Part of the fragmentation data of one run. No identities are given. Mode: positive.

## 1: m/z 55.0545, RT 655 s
51.0233 2
53.0025 15
53.0389 38
55.0545 100

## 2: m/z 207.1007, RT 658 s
81.0334 21
91.0535 6
105.0698 9
107.0484 7
107.0848 6
119.0854 21
125.0224 6
133.1012 13
143.0843 9
147.0802 35
147.1165 21
161.0585 6
161.0959 26
161.1325 13
165.0897 6
171.0789 5
175.0389 10
179.1051 7
189.0904 41
189.1271 14
189.1637 9
207.0992 100

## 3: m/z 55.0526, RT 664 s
53.0025 21
53.0389 38
55.0545 100

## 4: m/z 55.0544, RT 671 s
51.0233 2
53.0025 20
53.0389 39
55.0545 100

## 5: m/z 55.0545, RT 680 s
51.0233 1
53.0025 22
53.0389 38
55.0545 100

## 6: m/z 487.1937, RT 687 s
92.0799 4
147.0438 66
213.0906 12
293.1534 52
311.0902 5
311.1304 3
311.1614 100
311.2216 3
329.1756 13
487.1944 32

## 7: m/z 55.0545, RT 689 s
51.0232 1
53.0025 20
53.0389 39
55.0545 100

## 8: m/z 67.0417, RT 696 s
53.0025 14
55.8021 6
62.8103 6
65.0387 100

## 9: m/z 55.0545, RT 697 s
51.0232 2
53.0025 17
53.0389 35
55.0545 100

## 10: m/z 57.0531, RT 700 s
53.0025 1
57.0531 100

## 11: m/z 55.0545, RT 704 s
53.0025 18
53.0389 39
55.0545 100

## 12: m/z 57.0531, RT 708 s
53.0025 1
57.0531 100

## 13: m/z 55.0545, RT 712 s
51.0233 2
53.0025 17
53.0389 39
55.0545 100

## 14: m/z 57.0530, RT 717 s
53.0025 1
57.0531 100

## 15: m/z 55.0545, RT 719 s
51.0232 2
53.0025 19
53.0389 36
55.0545 100

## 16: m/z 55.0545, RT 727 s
51.0232 2
53.0025 19
53.0389 40
55.0545 100

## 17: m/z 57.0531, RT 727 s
53.0025 1
57.0530 100

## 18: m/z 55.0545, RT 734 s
53.0025 16
53.0389 38
55.0545 100

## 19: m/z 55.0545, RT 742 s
51.0232 2
53.0025 18
53.0389 36
55.0545 100

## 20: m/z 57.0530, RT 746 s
53.0025 1
57.0531 100

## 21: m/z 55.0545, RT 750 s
51.0232 2
53.0025 18
53.0389 36
55.0545 100

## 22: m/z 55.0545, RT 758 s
51.0232 1
53.0025 19
53.0389 37
55.0545 100

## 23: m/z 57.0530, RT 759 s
53.0024 1
57.0530 100

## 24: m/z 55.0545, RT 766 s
51.0232 2
53.0025 21
53.0389 41
55.0545 100

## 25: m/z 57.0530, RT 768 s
53.0025 1
57.0530 100

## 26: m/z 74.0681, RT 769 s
56.0498 43
56.0578 100
57.0337 17
57.0450 10
59.5213 37
68.5265 20
71.0291 31
74.0681 32

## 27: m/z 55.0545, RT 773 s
50.3239 1
51.0234 1
53.0025 17
53.0389 32
55.0545 100

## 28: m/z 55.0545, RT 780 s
53.0025 18
53.0389 38
55.0545 100

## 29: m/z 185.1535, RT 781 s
69.0697 38
70.0651 30
76.0046 26
81.0700 26
83.0854 33
92.0824 28
126.0911 100
143.0856 55
144.1375 28
153.8174 27
157.0718 51
157.1005 50
170.0729 82

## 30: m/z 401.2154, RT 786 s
69.0699 4
81.0333 7
81.0697 4
95.0855 5
111.0439 4
119.0490 100
123.1167 4
133.1008 3
168.0677 3
189.1632 11
207.1742 9
225.1460 22
225.1828 3
235.1690 6
253.1778 4
265.1062 5
283.2419 3
329.1728 3
347.1849 4
365.1917 3
401.2194 10

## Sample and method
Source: Homo sapiens
Treatment: smokers
Material: urine
Method: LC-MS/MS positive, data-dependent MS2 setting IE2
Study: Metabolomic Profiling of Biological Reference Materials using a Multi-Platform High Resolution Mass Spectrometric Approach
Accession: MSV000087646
